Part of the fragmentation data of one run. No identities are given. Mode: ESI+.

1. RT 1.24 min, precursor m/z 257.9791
strong (>30%): 194.019 234.951
medium (5-30%): 62.982 104.108 194.947 217.962 235.953 236.952 252.964
weak (<5%): 57.070 125.937 230.891

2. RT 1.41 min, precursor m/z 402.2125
strong (>30%): 202.108 402.213
medium (5-30%): 58.973 81.071 109.937 123.118 145.051 203.113 224.032 282.962
weak (<5%): 52.967 71.956

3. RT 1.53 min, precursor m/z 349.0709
strong (>30%): 203.084 259.075 277.086
medium (5-30%): 97.992 116.002 134.013 188.780 206.051 218.051 224.061 260.083
weak (<5%): 103.007 159.192 308.006

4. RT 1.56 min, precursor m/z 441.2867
strong (>30%): 250.133
medium (5-30%): 106.065 251.140

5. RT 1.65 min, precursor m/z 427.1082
strong (>30%): 212.118 298.119
medium (5-30%): 94.066 213.123
weak (<5%): 152.073 204.077

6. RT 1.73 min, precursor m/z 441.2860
strong (>30%): 250.133
medium (5-30%): 106.065 251.137

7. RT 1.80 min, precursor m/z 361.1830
strong (>30%): 361.183
weak (<5%): 56.908 57.070 95.040 149.026 195.093 213.212 250.941 269.094 295.076 309.731 338.914 340.922

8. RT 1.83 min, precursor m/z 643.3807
strong (>30%): 102.091
medium (5-30%): 84.081 123.118 210.105 260.114 385.277

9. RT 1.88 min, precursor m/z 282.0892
strong (>30%): 108.044 124.087 158.007 206.039 282.089
medium (5-30%): 92.049 109.048 125.091 157.015 159.010 204.044 205.047 207.042 213.113

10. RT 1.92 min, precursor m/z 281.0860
strong (>30%): 108.044 124.087 158.007 204.044 205.047 206.039 281.086
medium (5-30%): 92.049 93.053 109.048 125.091 156.011 157.015 207.043

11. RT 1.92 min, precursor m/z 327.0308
strong (>30%): 181.017 199.028 262.989 280.999
medium (5-30%): 206.014 217.041 244.979 263.904 263.996 282.006 286.005 304.015
weak (<5%): 262.963

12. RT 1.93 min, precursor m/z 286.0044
strong (>30%): 181.020 199.028 262.989 281.000
medium (5-30%): 184.007 200.034 217.041 244.982 263.908 263.993
weak (<5%): 183.034 202.110

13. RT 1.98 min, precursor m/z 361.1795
strong (>30%): 203.085 241.100 329.149 361.183
medium (5-30%): 57.071 67.976 72.075 80.949 221.937 255.116 256.122 257.127
weak (<5%): 58.991

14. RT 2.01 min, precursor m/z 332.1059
strong (>30%): 250.133
medium (5-30%): 106.066 145.078 251.137 332.105

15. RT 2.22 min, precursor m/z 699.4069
strong (>30%): 202.107 216.122
medium (5-30%): 84.081 115.040 123.118 145.052 159.067 203.114 228.127 699.417
weak (<5%): 58.066 359.248

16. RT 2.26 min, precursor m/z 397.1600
strong (>30%): 397.160
weak (<5%): 361.183

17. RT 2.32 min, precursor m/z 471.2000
strong (>30%): 471.197
medium (5-30%): 435.220
weak (<5%): 108.044 113.022 156.012 156.077 218.025 254.106 311.080 353.090 436.231

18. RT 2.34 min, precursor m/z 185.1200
strong (>30%): 84.960 163.940
medium (5-30%): 55.935 90.948 102.970 105.935 117.980 120.981 123.945 128.951 143.997 146.961 162.007 181.951

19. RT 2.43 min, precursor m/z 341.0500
strong (>30%): 251.059 269.073 295.048
medium (5-30%): 123.118 242.224 252.065 276.959 277.042 296.055 313.064
weak (<5%): 272.827

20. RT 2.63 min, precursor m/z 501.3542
strong (>30%): 102.091 501.354
medium (5-30%): 123.118 264.271

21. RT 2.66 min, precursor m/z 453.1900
strong (>30%): 453.186
medium (5-30%): 115.040 152.072 186.041 291.101 413.275
weak (<5%): 59.018 61.994 89.876 138.056 288.845 291.951 404.217

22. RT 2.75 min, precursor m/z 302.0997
strong (>30%): 255.113 256.100 302.101
medium (5-30%): 123.118 162.056 194.944 212.954 217.960 227.121 228.104 241.046 257.102 284.094 284.188

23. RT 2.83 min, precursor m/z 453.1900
strong (>30%): 453.186
medium (5-30%): 413.272
weak (<5%): 50.066 137.144 184.076 392.386 441.503

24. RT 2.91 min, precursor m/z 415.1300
strong (>30%): 415.126
medium (5-30%): 71.086 168.869 254.318 347.863 365.871 375.859 393.869
weak (<5%): 50.065 141.045

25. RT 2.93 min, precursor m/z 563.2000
strong (>30%): 563.199
medium (5-30%): 89.060 183.102 389.235 527.234
weak (<5%): 54.060 72.889 124.002

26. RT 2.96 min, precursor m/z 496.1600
strong (>30%): 320.131
medium (5-30%): 86.097 112.077 169.033 193.032 202.064 203.019 233.028 235.042 321.134 362.148 496.163
weak (<5%): 69.070 259.046

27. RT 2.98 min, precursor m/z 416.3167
strong (>30%): 416.316
weak (<5%): 53.998 60.009 86.052 96.094 98.097 129.056 170.028 193.127 202.036 226.091 227.122 347.860 375.853

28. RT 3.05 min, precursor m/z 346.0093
strong (>30%): 215.118
medium (5-30%): 101.023 112.100 269.128 302.018 315.133

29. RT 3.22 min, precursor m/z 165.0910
strong (>30%): 84.960 152.041
medium (5-30%): 56.965 102.970 120.081 120.981 143.036 143.997 151.075 165.091

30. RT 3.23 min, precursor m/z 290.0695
strong (>30%): 267.053 285.064
medium (5-30%): 56.965 201.055 267.027 268.056 286.072
weak (<5%): 241.077

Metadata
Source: Homo sapiens
Mass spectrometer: Q Exactive
Study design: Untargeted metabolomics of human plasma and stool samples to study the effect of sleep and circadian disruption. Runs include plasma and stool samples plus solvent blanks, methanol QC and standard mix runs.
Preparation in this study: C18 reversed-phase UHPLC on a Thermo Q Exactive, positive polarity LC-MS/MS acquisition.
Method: C18 RP-UHPLC, positive mode, Q Exactive
Material: blood plasma
Study: ONR HumanStudy
